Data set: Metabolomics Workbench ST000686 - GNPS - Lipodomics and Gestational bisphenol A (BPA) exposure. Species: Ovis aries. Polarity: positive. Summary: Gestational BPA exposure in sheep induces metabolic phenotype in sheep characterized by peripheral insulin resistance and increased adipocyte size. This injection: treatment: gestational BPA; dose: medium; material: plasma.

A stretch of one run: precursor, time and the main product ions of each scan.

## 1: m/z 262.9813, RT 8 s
mz = [262.980, 104.991, 143.054, 180.979, 203.109, 101.007, 161.063, 82.998, 143.018, 203.074, 203.092, 119.021, 204.940, 146.922, 111.001, 203.035, 101.950, 128.950, 101.016, 142.975, 221.082, 220.971]
intensity = [100, 66, 30, 20, 18, 14, 14, 12, 9, 6, 5, 5, 4, 3, 3, 3, 3, 2, 2, 2, 2, 2]

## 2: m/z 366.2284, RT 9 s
mz = [88.112, 88.076, 366.228, 279.093]
intensity = [100, 64, 18, 5]

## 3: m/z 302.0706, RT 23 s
mz = [112.895, 136.939, 138.938, 137.942, 219.946, 220.065, 244.954, 220.939, 220.908, 244.784, 218.941, 80.948, 170.851, 228.809, 120.965, 104.992, 162.050, 141.070, 186.994, 177.061, 202.968, 96.922]
intensity = [100, 79, 41, 37, 35, 32, 22, 17, 12, 10, 9, 9, 9, 7, 6, 6, 6, 6, 6, 5, 4, 4]

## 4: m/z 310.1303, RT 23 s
mz = [112.895, 114.892, 212.870, 252.857, 136.939, 170.855, 96.922, 138.938, 236.883, 228.810, 236.038, 193.997, 228.021, 192.039, 116.891, 250.949, 192.012]
intensity = [100, 44, 20, 16, 12, 11, 5, 5, 5, 4, 4, 3, 3, 3, 3, 2, 2]

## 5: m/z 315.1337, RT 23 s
mz = [150.976, 114.892, 315.131, 274.934, 233.055, 227.117, 112.894, 151.951, 116.889, 256.851, 232.980, 198.070, 172.851, 135.002, 254.854, 233.018, 238.880, 233.078, 232.804, 151.978, 150.951, 174.856]
intensity = [100, 35, 24, 12, 10, 8, 8, 7, 6, 6, 6, 5, 4, 4, 3, 3, 2, 2, 2, 2, 2, 2]

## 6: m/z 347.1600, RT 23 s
mz = [166.950, 114.892, 264.925, 112.896, 136.939, 347.155, 315.135, 248.954, 208.011, 182.963, 272.827, 249.928, 100.917, 265.055, 151.951, 265.001, 265.026, 270.832, 248.781, 218.943, 249.025, 167.952]
intensity = [100, 28, 26, 18, 15, 15, 13, 12, 9, 8, 7, 6, 6, 6, 6, 5, 5, 5, 4, 4, 4, 3]

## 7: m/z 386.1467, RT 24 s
mz = [303.947, 138.939, 114.892, 112.896, 220.940, 140.068, 288.800, 286.973, 285.975, 221.945, 139.941, 286.804, 287.975, 205.966, 268.829, 270.828, 116.890, 136.939, 204.967, 284.972, 122.964, 202.967]
intensity = [100, 99, 92, 87, 71, 56, 54, 52, 49, 46, 40, 32, 32, 27, 24, 22, 22, 19, 18, 18, 16, 16]

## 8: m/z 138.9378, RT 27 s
mz = [138.937, 94.929]
intensity = [100, 21]

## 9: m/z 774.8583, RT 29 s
mz = [316.920, 774.858, 496.899, 594.878, 578.902, 480.926, 300.948, 234.916, 512.875, 136.940, 414.896, 676.878, 398.918, 218.942, 578.743, 496.814, 676.805, 176.878, 332.893, 316.834, 610.855, 715.171]
intensity = [100, 85, 78, 70, 68, 35, 29, 29, 28, 24, 24, 24, 19, 18, 16, 12, 10, 10, 9, 9, 9, 8]

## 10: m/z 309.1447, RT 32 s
mz = [309.146, 144.927, 112.895, 291.196, 136.940, 291.233, 210.871, 135.080, 248.954, 121.099, 193.122, 235.091, 111.049, 249.182, 145.099, 107.083, 291.179, 235.055, 101.059, 263.120, 119.086, 129.053]
intensity = [100, 36, 27, 17, 11, 10, 7, 7, 6, 6, 5, 4, 4, 4, 3, 3, 3, 3, 3, 3, 2, 2]

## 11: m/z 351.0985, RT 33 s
mz = [351.101, 186.993, 268.998, 112.894, 104.991, 316.195, 252.918, 333.250, 119.084, 333.206, 269.059, 315.193, 274.979, 269.164, 268.832, 81.071, 176.876, 114.894, 297.180, 291.193, 270.149, 269.151]
intensity = [100, 10, 9, 5, 5, 4, 3, 3, 3, 3, 2, 2, 2, 2, 2, 1, 1, 1, 1, 1, 1, 1]

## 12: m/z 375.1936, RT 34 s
mz = [375.196, 315.194, 112.895, 256.963, 314.923, 149.058, 340.256, 357.176, 315.120, 136.938, 276.904, 293.172, 235.058, 357.202, 187.107, 321.190, 314.850, 301.149, 292.867, 167.070, 357.129, 241.121]
intensity = [100, 22, 10, 5, 5, 5, 5, 4, 4, 3, 3, 2, 2, 2, 2, 2, 2, 2, 2, 1, 1, 1]

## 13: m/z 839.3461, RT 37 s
mz = [453.168, 425.137, 839.347]
intensity = [100, 21, 11]

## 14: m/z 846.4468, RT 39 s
mz = [415.212, 432.239, 846.446, 119.085, 281.138, 135.079]
intensity = [100, 51, 19, 13, 7, 3]

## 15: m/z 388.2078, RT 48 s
mz = [332.135, 175.015, 331.131, 176.018, 371.191, 276.070, 275.068, 315.128, 232.080, 231.077, 371.319, 129.055, 353.270, 314.121, 83.050, 371.276, 321.244, 371.229]
intensity = [100, 40, 29, 19, 10, 10, 8, 5, 5, 4, 4, 3, 3, 3, 3, 3, 2, 2]

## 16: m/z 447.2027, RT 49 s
mz = [447.208, 353.188, 165.030, 387.194, 430.231, 391.145, 297.126, 331.130, 241.062, 119.085, 133.101, 120.087, 147.116, 175.015, 391.108, 365.207, 134.103, 143.085, 275.067, 135.081, 335.045, 281.138]
intensity = [100, 16, 11, 11, 11, 8, 6, 6, 4, 3, 2, 2, 2, 2, 1, 1, 1, 1, 1, 1, 1, 1]

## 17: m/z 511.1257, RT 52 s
mz = [453.167, 511.124, 451.164, 452.166, 494.214, 437.194, 395.098, 96.921, 332.132, 434.160, 331.129, 433.158, 450.156, 388.200, 97.077, 455.158, 493.221, 393.088, 396.104, 378.094, 165.030, 339.026]
intensity = [100, 80, 66, 61, 51, 39, 25, 20, 19, 16, 12, 11, 8, 8, 7, 7, 7, 6, 6, 5, 5, 4]

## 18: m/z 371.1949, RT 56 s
mz = [371.198, 315.135, 175.014, 129.053, 59.062, 231.079, 259.073, 185.130, 268.263, 221.154, 163.078, 119.085, 203.143, 259.191, 157.100, 187.014, 133.061, 241.181, 159.118, 135.076, 147.062, 307.223]
intensity = [100, 85, 46, 17, 11, 10, 10, 8, 7, 5, 4, 4, 4, 4, 4, 4, 3, 3, 3, 3, 3, 3]

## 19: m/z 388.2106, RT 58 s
mz = [388.212, 371.198, 315.137, 371.320, 175.015, 163.075, 371.225, 129.054, 343.152, 328.080, 321.244, 88.113, 231.078, 332.134, 259.076, 371.247, 111.042, 241.180, 147.065, 328.220, 126.020, 88.077]
intensity = [100, 85, 55, 21, 19, 17, 10, 9, 8, 7, 7, 7, 6, 6, 6, 5, 5, 5, 4, 4, 4, 4]

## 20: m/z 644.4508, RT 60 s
mz = [230.247, 644.452, 366.139, 365.139, 415.257]
intensity = [100, 37, 10, 8, 3]

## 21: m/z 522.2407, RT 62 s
mz = [449.151, 393.087, 505.224, 105.069, 337.022, 88.111, 505.203, 504.274, 481.332, 260.997, 462.272, 393.107, 184.071, 265.112, 129.058, 88.075, 365.135, 119.048, 271.123, 118.124, 264.130]
intensity = [100, 54, 44, 13, 12, 8, 7, 7, 7, 7, 7, 6, 6, 5, 5, 5, 4, 4, 4, 4, 4]

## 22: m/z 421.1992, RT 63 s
mz = [421.197, 361.206, 256.999, 338.966, 321.142, 256.963, 343.194, 326.037, 262.980, 214.949, 104.992, 275.012, 300.984]
intensity = [100, 3, 2, 2, 2, 2, 1, 1, 1, 1, 1, 1, 1]

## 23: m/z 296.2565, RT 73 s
mz = [149.023, 296.258, 279.159, 205.089, 240.081, 279.183, 184.018, 166.005, 59.054, 121.029, 134.987, 109.100, 235.145]
intensity = [100, 58, 18, 13, 11, 10, 9, 6, 5, 4, 3, 2, 2]

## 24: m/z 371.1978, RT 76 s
mz = [371.197, 159.021, 215.082, 129.054, 241.178, 59.064, 259.191, 101.060, 147.116, 71.051, 111.043, 315.119, 355.215, 81.072, 55.057, 211.044, 71.089, 95.051, 93.068, 88.115, 147.079, 141.007]
intensity = [100, 16, 9, 6, 3, 3, 3, 2, 2, 2, 2, 2, 1, 1, 1, 1, 1, 1, 1, 1, 1, 1]

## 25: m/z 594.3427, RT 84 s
mz = [594.342, 535.270, 534.266, 104.106, 146.981, 489.237, 558.280, 409.268, 455.183, 475.209, 389.293, 575.303, 105.110, 576.307]
intensity = [100, 34, 9, 4, 3, 1, 1, 1, 1, 1, 1, 1, 1, 1]

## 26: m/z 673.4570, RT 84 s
mz = [673.455, 656.312, 104.106, 591.327, 600.265, 532.253, 655.378, 60.083]
intensity = [100, 9, 9, 3, 3, 2, 2, 1]

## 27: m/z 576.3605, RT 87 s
mz = [576.365, 517.291, 518.321, 387.293, 104.107, 459.246, 337.272, 437.733, 313.272, 455.189, 88.113, 161.017, 526.335, 88.078, 473.269, 479.407, 393.305, 462.742, 558.290, 496.426, 546.792, 369.206]
intensity = [100, 43, 10, 6, 4, 4, 3, 3, 3, 2, 2, 2, 2, 2, 2, 2, 2, 1, 1, 1, 1, 1]

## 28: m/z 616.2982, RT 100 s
mz = [616.290, 513.189, 534.294, 518.321, 475.220, 203.010, 104.105, 360.051, 262.080, 557.294, 557.171, 244.949, 531.197, 556.171, 556.272, 459.248]
intensity = [100, 26, 20, 12, 6, 3, 3, 3, 3, 3, 2, 2, 2, 1, 1, 1]

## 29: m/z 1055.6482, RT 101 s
mz = [1055.645, 560.310, 534.295, 501.239, 475.222, 518.322, 1013.654, 1039.682]
intensity = [100, 15, 12, 3, 2, 2, 2, 1]

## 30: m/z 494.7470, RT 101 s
mz = [375.183, 435.174, 437.207, 374.937, 184.073, 133.086, 229.004, 327.200, 477.345, 89.061, 88.113]
intensity = [100, 81, 22, 12, 11, 10, 10, 10, 9, 8, 6]

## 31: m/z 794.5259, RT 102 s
mz = [794.527, 518.322, 437.206, 459.248, 540.306, 104.108, 631.165, 734.259, 544.341, 691.422]
intensity = [100, 60, 20, 15, 6, 4, 3, 2, 2, 1]

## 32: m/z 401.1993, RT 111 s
mz = [401.198, 281.179, 299.192, 359.189, 341.191, 343.194, 319.195, 341.091, 384.315, 317.197, 359.256, 88.077, 341.233, 240.241, 85.030, 383.252, 340.966, 321.212, 383.332]
intensity = [100, 14, 9, 6, 6, 5, 3, 3, 2, 2, 1, 1, 1, 1, 1, 1, 1, 1, 1]

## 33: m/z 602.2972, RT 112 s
mz = [602.297, 544.339, 485.264, 104.107, 146.982, 322.185, 339.288]
intensity = [100, 99, 54, 7, 4, 3, 2]

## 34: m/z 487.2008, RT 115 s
mz = [487.202, 219.054, 353.128, 485.651, 157.060, 280.992, 367.257]
intensity = [100, 16, 8, 2, 1, 1, 1]

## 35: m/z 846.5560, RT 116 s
mz = [846.558, 544.338, 463.219, 485.264, 566.319, 104.107, 786.231, 840.540, 828.533, 765.427]
intensity = [100, 56, 16, 12, 7, 2, 2, 1, 1, 1]

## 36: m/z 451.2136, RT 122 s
mz = [434.159, 451.215, 378.095, 433.370, 409.210, 377.093, 322.036, 244.998, 57.075, 147.114, 216.143, 433.154, 280.118, 395.091, 336.181]
intensity = [100, 94, 12, 7, 5, 5, 5, 5, 4, 4, 3, 3, 3, 3, 2]

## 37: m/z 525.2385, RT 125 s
mz = [525.240, 465.186, 184.074, 185.076, 104.107, 186.074, 457.288, 327.202, 259.014, 202.112, 507.362, 483.196, 391.161]
intensity = [100, 26, 9, 8, 4, 3, 2, 2, 2, 2, 1, 1, 1]

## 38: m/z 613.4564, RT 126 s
mz = [613.457, 104.107, 553.258, 531.393, 335.131, 532.359, 611.510, 125.106, 419.189, 611.215, 532.335, 531.169, 83.059, 554.284, 438.202, 335.217, 119.087]
intensity = [100, 21, 18, 4, 4, 2, 2, 2, 2, 2, 1, 1, 1, 1, 1, 1, 1]

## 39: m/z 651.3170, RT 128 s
mz = [651.322, 531.124, 219.175, 569.229, 595.255, 471.102, 633.359, 489.111, 609.240, 184.074, 549.172, 533.339, 591.180, 609.179, 539.198, 607.396, 619.468, 185.075, 517.212, 591.219, 119.084, 415.029]
intensity = [100, 32, 29, 22, 17, 15, 13, 9, 7, 7, 6, 4, 4, 4, 3, 3, 2, 2, 2, 2, 2, 2]

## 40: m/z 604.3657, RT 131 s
mz = [604.362, 74.097, 546.356, 531.281, 487.276, 341.307, 386.163, 544.332, 119.086, 602.431, 586.395, 263.131, 116.143, 164.004, 146.979]
intensity = [100, 16, 11, 7, 2, 2, 2, 1, 1, 1, 1, 1, 1, 1, 1]

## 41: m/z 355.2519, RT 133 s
mz = [295.195, 313.206, 331.216]
intensity = [100, 34, 4]

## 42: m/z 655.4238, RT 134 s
mz = [655.421, 301.211, 554.263, 301.138, 553.461, 573.418, 637.378, 613.518, 570.225, 595.516, 637.311, 535.453, 595.243, 279.220, 577.116, 377.209, 443.324, 219.174, 125.110, 595.388, 595.413, 611.387]
intensity = [100, 11, 3, 3, 2, 2, 2, 2, 2, 1, 1, 1, 1, 1, 1, 1, 1, 1, 1, 1, 1, 1]

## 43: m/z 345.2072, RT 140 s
mz = [345.210, 328.082, 285.240, 262.982, 285.169, 329.003, 328.291, 181.013, 98.983, 303.179, 197.080, 155.035, 216.029, 229.103, 271.115, 270.254, 328.206, 104.993, 253.003, 123.081, 174.990, 199.028]
intensity = [100, 53, 41, 25, 21, 16, 13, 9, 7, 6, 6, 5, 5, 4, 4, 4, 4, 4, 4, 4, 4, 3]

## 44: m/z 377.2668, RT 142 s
mz = [377.266, 256.965, 336.187, 274.976, 195.120, 295.196, 261.041, 217.057, 89.060, 214.960, 335.026, 57.073, 98.975, 133.086, 321.030]
intensity = [100, 67, 22, 15, 10, 8, 4, 4, 3, 3, 2, 2, 2, 2, 1]

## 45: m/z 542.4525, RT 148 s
mz = [542.454, 329.207, 328.206, 133.085, 525.427, 327.203, 501.371, 89.061, 177.111, 134.089, 135.090, 506.357, 90.064, 483.252, 179.118, 178.114, 507.329, 104.110, 501.403, 309.188, 507.367, 459.214]
intensity = [100, 23, 17, 9, 9, 8, 6, 6, 4, 3, 2, 2, 2, 2, 1, 1, 1, 1, 1, 1, 1, 1]

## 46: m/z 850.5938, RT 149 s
mz = [850.592, 546.353, 465.235, 487.279, 568.334, 104.108]
intensity = [100, 61, 17, 13, 7, 1]

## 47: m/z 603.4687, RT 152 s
mz = [321.211, 603.467, 339.221, 546.353, 487.282]
intensity = [100, 79, 27, 5, 3]

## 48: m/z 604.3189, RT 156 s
mz = [604.314, 546.354, 487.280, 321.210, 322.215, 104.107, 340.224, 341.307, 339.220, 457.348, 441.321]
intensity = [100, 29, 14, 3, 3, 2, 1, 1, 1, 1, 1]

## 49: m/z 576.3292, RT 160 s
mz = [531.276, 119.085, 576.330, 263.128, 397.200, 517.325, 133.065, 411.177, 307.114, 184.072]
intensity = [100, 46, 44, 15, 15, 13, 10, 8, 5, 3]

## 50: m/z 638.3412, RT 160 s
mz = [582.248, 526.186, 581.245, 525.182, 337.025, 393.088, 394.091, 470.123, 338.029, 636.254, 469.118]
intensity = [100, 32, 24, 13, 10, 9, 8, 7, 6, 3, 3]

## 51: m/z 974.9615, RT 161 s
mz = [637.308, 659.290, 974.962, 638.311, 654.334, 581.245, 660.293, 655.336, 966.452, 966.953, 582.247]
intensity = [100, 74, 62, 20, 17, 13, 13, 4, 4, 3, 2]

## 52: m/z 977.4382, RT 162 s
mz = [659.289, 977.442, 660.293, 659.791]
intensity = [100, 75, 20, 3]

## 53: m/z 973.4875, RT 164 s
mz = [637.306, 638.310, 973.489, 639.313, 581.243, 655.337, 654.334, 525.181, 582.247, 337.025, 393.085, 469.117, 656.340, 583.251, 640.314]
intensity = [100, 83, 42, 29, 27, 22, 22, 13, 10, 8, 7, 6, 6, 3, 2]

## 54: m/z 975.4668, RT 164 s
mz = [637.306, 975.464, 659.289, 638.309, 660.292, 581.242, 654.331, 655.336, 639.311, 582.248, 966.950, 661.294, 967.448]
intensity = [100, 99, 83, 62, 51, 14, 14, 10, 7, 7, 6, 5, 3]

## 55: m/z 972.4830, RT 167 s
mz = [637.308, 654.334, 638.309, 972.486, 659.291, 581.245, 660.298, 655.333, 335.126]
intensity = [100, 23, 17, 17, 12, 10, 6, 5, 3]

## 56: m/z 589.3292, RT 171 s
mz = [589.329, 59.062, 529.237, 119.086, 531.272, 587.439]
intensity = [100, 35, 1, 1, 1, 1]

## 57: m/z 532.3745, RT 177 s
mz = [119.085, 532.374, 473.300, 120.088, 133.064, 412.184, 398.204, 134.068, 307.117, 308.121, 397.202, 411.180, 263.127, 104.107, 235.147, 236.150, 264.131, 243.101, 244.105]
intensity = [100, 65, 40, 39, 17, 11, 11, 6, 5, 5, 4, 4, 3, 3, 3, 3, 3, 2, 2]

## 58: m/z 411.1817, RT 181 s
mz = [411.181, 133.063, 329.243, 365.305, 351.214, 135.081, 393.331, 383.065, 351.309, 277.112, 261.047, 88.111, 83.091, 71.087]
intensity = [100, 82, 19, 7, 7, 6, 4, 4, 4, 3, 3, 3, 3, 2]

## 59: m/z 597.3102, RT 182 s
mz = [597.313, 537.283, 455.136, 59.062, 403.213, 269.135, 537.160]
intensity = [100, 86, 81, 17, 11, 8, 3]

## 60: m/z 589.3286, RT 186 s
mz = [589.327, 59.062, 309.201, 529.287, 442.324, 171.107, 309.219]
intensity = [100, 43, 9, 3, 3, 2, 1]

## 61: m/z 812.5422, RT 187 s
mz = [812.543, 794.534, 776.525, 184.073, 692.494, 711.486, 752.504, 646.412, 629.478, 753.482, 710.498, 752.450, 496.350, 684.458, 124.996, 783.021, 629.510]
intensity = [100, 22, 17, 16, 3, 3, 2, 2, 2, 2, 1, 1, 1, 1, 1, 1, 1]

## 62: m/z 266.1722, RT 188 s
mz = [266.173, 150.026, 149.023, 223.137, 122.028, 248.252, 123.056, 95.094, 224.106, 205.081]
intensity = [100, 40, 33, 4, 3, 3, 3, 2, 2, 1]

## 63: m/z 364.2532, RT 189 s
mz = [323.226, 341.237, 329.296, 347.306, 359.249, 364.254, 255.260]
intensity = [100, 30, 19, 9, 5, 5, 3]
